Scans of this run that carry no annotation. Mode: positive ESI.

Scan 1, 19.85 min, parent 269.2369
+++ (20-100%): 67.054, 69.069, 71.084, 79.053, 81.069, 83.085, 85.101, 93.070, 95.086, 97.065, 97.100, 107.084, 121.100, 125.095, 135.116. ++ (5-20%): 109.099, 111.079, 111.117, 123.118, 139.113, 149.132, 163.148.

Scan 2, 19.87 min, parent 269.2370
+++ (20-100%): 67.054, 69.069, 71.085, 81.070, 83.086, 93.070, 95.085, 97.066, 97.101, 107.086, 109.102, 121.101, 135.117. ++ (5-20%): 79.054, 85.102, 108.086, 111.080, 111.118, 125.095, 139.110, 149.131, 163.148.

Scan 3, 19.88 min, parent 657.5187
+++ (20-100%): 251.237, 269.246. ++ (5-20%): 270.249. + (0-5%): 157.122, 171.138, 185.153, 199.171, 233.225, 252.238.

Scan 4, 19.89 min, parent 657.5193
+++ (20-100%): 251.236, 269.246. ++ (5-20%): 270.250. + (0-5%): 171.137, 185.153, 199.169, 233.227, 252.239.

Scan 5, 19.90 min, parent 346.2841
+++ (20-100%): 69.069, 71.085, 81.070, 83.087, 85.100, 95.089, 97.065, 97.101, 107.087, 111.079, 121.101, 125.099, 135.116, 139.113, 143.105, 149.133, 163.148, 177.166, 181.156, 233.227, 251.235, 269.245.

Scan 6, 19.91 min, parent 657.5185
+++ (20-100%): 251.237, 269.247. ++ (5-20%): 270.250. + (0-5%): 143.106, 171.137, 185.153, 199.170, 213.185, 233.225, 252.242.

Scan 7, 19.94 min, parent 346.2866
+++ (20-100%): 69.069, 71.088, 81.070, 83.086, 85.102, 95.085, 97.066, 97.101, 111.079, 111.116, 121.101, 125.098, 135.116, 139.110, 149.136, 153.125, 163.147, 167.144, 233.224, 251.235, 269.245. ++ (5-20%): 123.115.

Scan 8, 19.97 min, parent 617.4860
+++ (20-100%): 235.203, 309.239, 311.255, 312.259, 327.252, 329.266, 545.453, 546.460. ++ (5-20%): 217.194, 218.194, 219.205, 237.238, 253.214, 254.222, 255.221, 310.249, 313.280, 328.257, 330.311, 547.459, 563.478, 564.485.

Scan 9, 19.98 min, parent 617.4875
+++ (20-100%): 235.207, 309.240, 310.250, 311.257, 312.262, 327.252, 329.272, 545.450, 546.460. ++ (5-20%): 95.085, 217.215, 218.200, 219.210, 236.214, 237.223, 253.217, 255.230, 330.274, 545.541, 547.481, 563.457, 564.470.

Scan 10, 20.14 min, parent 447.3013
+++ (20-100%): 105.034, 117.054, 179.070. ++ (5-20%): 83.088, 106.036, 118.070, 121.099, 123.113, 131.067, 135.117, 135.141, 139.111, 180.071, 233.223, 237.246, 238.228, 325.274, 353.264, 411.317, 429.304. + (0-5%): 153.149, 159.061.

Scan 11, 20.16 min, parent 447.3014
+++ (20-100%): 105.033, 117.055, 179.070. ++ (5-20%): 69.068, 77.039, 83.084, 95.087, 97.064, 97.109, 111.084, 118.062, 121.103, 131.069, 135.117, 180.070, 233.234, 234.229, 251.227, 325.278, 325.330, 353.273, 429.301.

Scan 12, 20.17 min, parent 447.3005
+++ (20-100%): 105.034, 117.055, 179.070. ++ (5-20%): 69.069, 83.084, 95.081, 97.102, 106.032, 107.084, 118.058, 121.101, 131.071, 135.115, 136.119, 149.129, 180.073, 251.233, 325.270, 353.299, 367.293, 368.283, 429.305.

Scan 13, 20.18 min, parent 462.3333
+++ (20-100%): 131.070, 367.282. ++ (5-20%): 105.038, 123.115, 132.073, 179.073, 219.208, 237.220, 311.250, 368.281, 429.296. + (0-5%): 83.085, 109.097, 117.053, 121.101, 131.126, 220.218, 251.248, 311.341, 325.278, 369.284, 427.291.

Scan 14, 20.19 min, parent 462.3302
+++ (20-100%): 131.070, 367.282, 368.286. ++ (5-20%): 105.034, 117.061, 132.075, 179.069, 219.209, 311.255, 325.275, 429.296. + (0-5%): 81.084, 95.084, 121.104, 123.119, 135.116, 149.080, 173.087, 233.224, 237.221, 251.235, 312.270.

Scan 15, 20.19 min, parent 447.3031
+++ (20-100%): 105.034, 117.055, 131.069, 179.072, 367.283, 368.287. ++ (5-20%): 69.070, 81.073, 95.086, 121.100, 132.074, 135.113, 149.131, 180.074, 219.209, 233.225, 311.264, 325.272, 353.302, 369.284, 429.304, 430.308.

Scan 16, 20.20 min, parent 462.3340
+++ (20-100%): 131.070, 367.284. ++ (5-20%): 117.056, 121.102, 132.073, 179.069, 219.212, 237.219, 311.258, 325.269, 368.286. + (0-5%): 81.070, 83.083, 105.032, 135.116, 149.079, 149.131, 173.081, 220.217, 312.269, 369.277, 429.288.

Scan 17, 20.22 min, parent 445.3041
+++ (20-100%): 105.032, 131.070, 179.072, 311.263, 367.283. ++ (5-20%): 81.070, 83.085, 117.055, 121.102, 132.071, 135.118, 137.131, 149.125, 185.079, 219.213, 325.263, 353.263, 368.286, 429.302. + (0-5%): 69.069, 220.211, 237.224.

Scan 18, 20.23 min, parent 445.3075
+++ (20-100%): 105.035, 131.069, 179.070, 367.284. ++ (5-20%): 84.059, 97.100, 111.080, 117.059, 121.103, 132.077, 135.119, 137.132, 173.079, 219.211, 237.228, 311.259, 325.276, 368.285. + (0-5%): 75.043, 109.102, 353.262, 429.310.

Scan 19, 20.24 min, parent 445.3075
+++ (20-100%): 105.032, 131.070, 179.071, 367.281. ++ (5-20%): 75.042, 83.088, 97.104, 109.101, 117.054, 121.099, 132.073, 135.115, 163.147, 173.081, 219.212, 237.220, 311.255, 325.271, 367.332, 368.293, 429.300. + (0-5%): 386.783.

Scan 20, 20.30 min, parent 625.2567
+++ (20-100%): 367.281, 521.264, 538.253, 565.225, 566.268, 571.538, 589.453, 608.236.

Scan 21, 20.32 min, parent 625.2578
+++ (20-100%): 625.260. ++ (5-20%): 492.279, 538.256, 565.250, 566.295, 607.281. + (0-5%): 493.283.

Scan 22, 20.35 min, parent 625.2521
+++ (20-100%): 521.288, 538.258, 565.245, 566.233, 581.271, 607.199, 607.257.

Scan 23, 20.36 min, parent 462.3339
+++ (20-100%): 117.055, 367.283. ++ (5-20%): 118.057, 131.069, 233.225, 251.237, 325.273, 368.284. + (0-5%): 67.056, 83.086, 91.049, 97.064, 97.099, 121.103, 135.066, 135.118, 159.068, 252.238, 326.311, 369.292, 427.301.

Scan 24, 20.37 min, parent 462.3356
+++ (20-100%): 117.055, 367.284. ++ (5-20%): 118.058, 121.101, 233.227, 251.237, 325.272, 368.289. + (0-5%): 131.073, 135.070, 135.115, 369.290.

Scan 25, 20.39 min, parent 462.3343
+++ (20-100%): 117.055, 367.283. ++ (5-20%): 233.223, 325.274, 368.290. + (0-5%): 118.057, 121.103, 135.067, 137.139, 251.237, 326.280, 369.287.

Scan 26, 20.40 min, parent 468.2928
+++ (20-100%): 407.279, 408.278, 468.297. ++ (5-20%): 351.244.

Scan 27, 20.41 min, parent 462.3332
+++ (20-100%): 117.055, 367.282. ++ (5-20%): 233.227, 325.273, 368.288. + (0-5%): 118.061, 121.101, 135.116, 251.232, 326.276, 369.292, 427.298.

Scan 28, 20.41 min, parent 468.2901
+++ (20-100%): 407.277, 408.328. ++ (5-20%): 351.293, 408.284.

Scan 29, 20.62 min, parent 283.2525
+++ (20-100%): 69.070, 71.085, 79.054, 81.070, 83.086, 93.070, 95.085, 97.066, 97.101, 107.086, 121.100, 135.120. ++ (5-20%): 67.055, 85.100, 109.100, 111.081, 111.121, 123.118, 125.095, 139.116, 149.126, 163.145.

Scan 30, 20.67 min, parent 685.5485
+++ (20-100%): 265.252, 283.263, 284.268. + (0-5%): 111.116, 113.131, 143.104, 151.156, 167.144, 185.158, 199.171, 213.189, 247.249, 266.259, 301.273, 343.270, 487.138.

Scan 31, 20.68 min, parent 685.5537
+++ (20-100%): 283.263. ++ (5-20%): 171.140, 247.235, 265.252, 266.252, 284.261, 343.286. + (0-5%): 127.147, 185.149, 185.177, 189.944, 199.189, 206.805, 213.183, 289.115.

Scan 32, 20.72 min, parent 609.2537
+++ (20-100%): 591.255, 592.258. ++ (5-20%): 514.222, 531.235, 532.245, 559.235, 592.363.

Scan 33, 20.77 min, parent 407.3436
+++ (20-100%): 93.070, 107.086, 135.116. ++ (5-20%): 67.062, 69.073, 71.087, 79.056, 91.055, 92.055, 94.073, 97.066, 98.981, 105.067, 108.089, 136.123, 139.110, 151.155, 153.118, 185.150, 219.212, 237.217, 277.243.

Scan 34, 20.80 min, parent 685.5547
+++ (20-100%): 283.263, 284.266. ++ (5-20%): 247.241, 265.251. + (0-5%): 113.134, 127.145, 129.090, 163.131, 171.143, 185.160, 199.165, 213.180, 214.197, 241.246, 266.251, 267.246, 285.271, 301.270, 666.310.

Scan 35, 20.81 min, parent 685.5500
+++ (20-100%): 265.252, 283.263. ++ (5-20%): 247.240, 284.267. + (0-5%): 129.092, 157.121, 171.141, 185.152, 199.167, 266.253.

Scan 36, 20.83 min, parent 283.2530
+++ (20-100%): 67.053, 69.069, 71.084, 79.054, 81.070, 83.085, 85.100, 93.070, 95.087, 97.064, 97.101, 107.086, 109.102, 111.079, 121.101, 135.117. ++ (5-20%): 111.117, 125.097, 139.112, 149.130, 153.126, 163.148.

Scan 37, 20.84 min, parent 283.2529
+++ (20-100%): 67.054, 69.070, 71.085, 79.053, 81.069, 83.086, 85.101, 93.069, 95.087, 97.065, 97.101, 107.087, 109.100, 111.082, 121.102, 135.116, 139.111. ++ (5-20%): 111.116, 125.093, 149.134, 163.150, 177.167.

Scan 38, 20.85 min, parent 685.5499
+++ (20-100%): 283.262. ++ (5-20%): 265.253, 284.267. + (0-5%): 185.153, 199.169, 213.185, 247.241, 266.256.

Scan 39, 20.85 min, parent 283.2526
+++ (20-100%): 67.054, 69.070, 71.086, 79.055, 81.070, 83.085, 85.101, 93.071, 95.084, 97.065, 97.100, 107.085, 109.101, 111.080, 111.116, 121.102, 125.096, 135.117, 149.131. ++ (5-20%): 123.116, 139.110, 163.146.

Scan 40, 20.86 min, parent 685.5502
+++ (20-100%): 283.263. ++ (5-20%): 265.252, 284.266. + (0-5%): 171.138, 185.153, 213.185, 247.242, 266.255.

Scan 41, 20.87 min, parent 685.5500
+++ (20-100%): 283.263. ++ (5-20%): 265.252, 284.266. + (0-5%): 185.154, 199.169, 213.186, 247.242, 266.256.

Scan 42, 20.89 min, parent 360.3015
+++ (20-100%): 69.069, 71.085, 81.070, 83.085, 85.100, 95.087, 97.102, 99.116, 109.101, 111.081, 111.117, 121.102, 125.099, 135.116, 139.113, 149.132, 153.126, 177.163, 181.158, 247.244, 265.254, 283.261.

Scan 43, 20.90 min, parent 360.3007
+++ (20-100%): 69.070, 71.085, 81.068, 83.085, 85.101, 95.085, 97.064, 97.102, 107.086, 109.101, 111.080, 121.102, 125.096, 135.118, 139.111, 149.135, 153.127, 163.149, 167.144, 195.174, 247.243, 265.253.

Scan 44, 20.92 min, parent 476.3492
+++ (20-100%): 145.084, 381.296, 382.304. ++ (5-20%): 146.089, 187.098, 219.211, 237.222, 311.258, 312.258. + (0-5%): 71.048, 81.069, 81.089, 105.031, 117.056, 121.104, 137.139, 163.103, 164.104, 221.081, 221.108, 353.263, 383.315.

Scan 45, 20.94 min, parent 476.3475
+++ (20-100%): 145.085, 311.253, 381.300. ++ (5-20%): 71.049, 146.089, 312.257, 382.303. + (0-5%): 89.060, 121.095, 123.115, 135.116, 163.095, 179.071, 187.096, 219.211, 221.089, 237.209, 339.273, 372.294, 383.306, 392.189, 441.345.

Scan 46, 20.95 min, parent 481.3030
+++ (20-100%): 147.087, 179.065, 180.072, 337.228, 338.238, 339.178, 421.294, 422.298, 438.205.

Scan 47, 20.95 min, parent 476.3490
+++ (20-100%): 145.086, 311.259, 381.298, 382.300. ++ (5-20%): 146.089, 237.226. + (0-5%): 71.049, 89.062, 97.099, 117.055, 137.134, 147.088, 147.113, 163.102, 187.097, 193.088, 219.216, 265.252, 312.257, 339.286.

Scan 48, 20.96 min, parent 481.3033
+++ (20-100%): 421.292, 481.311. ++ (5-20%): 179.065, 337.235. + (0-5%): 123.111, 185.008, 422.310.

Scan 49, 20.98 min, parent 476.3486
+++ (20-100%): 145.085, 381.299. ++ (5-20%): 146.088, 179.067, 193.090, 311.259, 382.295. + (0-5%): 71.048, 89.065, 91.057, 95.083, 97.099, 117.059, 135.115, 138.134, 187.094, 197.070, 219.209, 339.282, 340.343, 381.450, 457.319.

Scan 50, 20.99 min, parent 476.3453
+++ (20-100%): 145.086, 381.301. ++ (5-20%): 71.047, 91.055, 105.032, 117.053, 135.120, 146.092, 179.071, 193.085, 311.247, 339.287, 382.307, 457.327. + (0-5%): 109.102, 115.123, 137.135, 165.133, 237.218, 247.243, 265.255, 443.308.

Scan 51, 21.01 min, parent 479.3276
+++ (20-100%): 105.034, 179.068. ++ (5-20%): 145.086, 146.089, 180.072, 197.084, 247.251, 327.084, 339.286, 421.291, 443.365. + (0-5%): 121.098, 123.117, 337.234, 340.302, 381.327, 422.337, 444.323.

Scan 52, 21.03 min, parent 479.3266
+++ (20-100%): 105.034, 179.072, 339.289. ++ (5-20%): 97.064, 97.097, 106.038, 179.131, 180.074, 247.242, 248.264, 327.097, 337.225, 339.397, 443.311, 443.388, 444.317. + (0-5%): 107.083, 237.198.

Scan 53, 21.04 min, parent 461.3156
+++ (20-100%): 105.032, 179.069. ++ (5-20%): 81.068, 95.088, 106.038, 109.101, 121.099, 135.117, 145.089, 149.137, 180.070, 247.244, 265.250, 339.285, 340.292, 382.299, 443.325. + (0-5%): 111.087, 117.059, 248.290, 339.389, 444.357.

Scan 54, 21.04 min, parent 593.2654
+++ (20-100%): 591.264, 591.357. ++ (5-20%): 203.028.

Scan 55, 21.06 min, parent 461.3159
+++ (20-100%): 105.033, 179.071, 443.308. ++ (5-20%): 95.085, 97.103, 106.037, 109.101, 111.081, 117.055, 135.115, 180.072, 247.243, 339.294. + (0-5%): 67.055, 77.039, 83.083, 97.068, 111.113, 121.102, 123.045, 149.148, 444.309.

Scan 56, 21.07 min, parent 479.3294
+++ (20-100%): 105.033, 179.071, 339.287, 443.313. ++ (5-20%): 85.101, 180.073, 265.254, 382.305, 421.290, 444.323, 445.310. + (0-5%): 81.068, 83.082, 106.038, 121.101, 135.114, 137.119, 159.059, 197.072, 248.256, 340.285, 365.123.

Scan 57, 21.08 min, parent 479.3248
+++ (20-100%): 105.034, 179.070, 443.314. ++ (5-20%): 106.034, 117.053, 117.074, 121.100, 123.042, 135.117, 180.073, 339.297, 340.287, 382.305, 421.296, 444.320. + (0-5%): 79.051, 81.071, 107.082, 197.076, 233.067, 266.259, 381.315.

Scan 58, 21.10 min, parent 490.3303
+++ (20-100%): 159.064, 353.272. ++ (5-20%): 61.028, 99.043, 121.100, 135.119, 136.128, 160.067, 171.067, 219.211, 237.219.

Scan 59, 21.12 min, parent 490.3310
+++ (20-100%): 159.066, 353.270. ++ (5-20%): 135.117, 160.069, 219.215, 237.230, 354.265. + (0-5%): 93.069, 99.042, 107.084, 121.142, 237.297.

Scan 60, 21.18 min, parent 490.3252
+++ (20-100%): 159.065, 353.273. ++ (5-20%): 91.055, 97.100, 117.053, 160.073, 219.207, 235.093, 237.220, 354.273. + (0-5%): 86.070, 99.045, 111.081, 121.098, 123.118, 141.123, 220.215, 235.127, 238.221, 247.093, 429.299, 430.299.

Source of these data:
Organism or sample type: Glycocystis beckeri
MS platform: micrOTOF-Q II
Preparation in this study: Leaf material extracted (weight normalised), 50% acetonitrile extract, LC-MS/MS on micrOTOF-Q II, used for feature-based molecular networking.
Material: leaf extract
Phylogenetic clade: ag
Setting: southwestern temperate
Dataset: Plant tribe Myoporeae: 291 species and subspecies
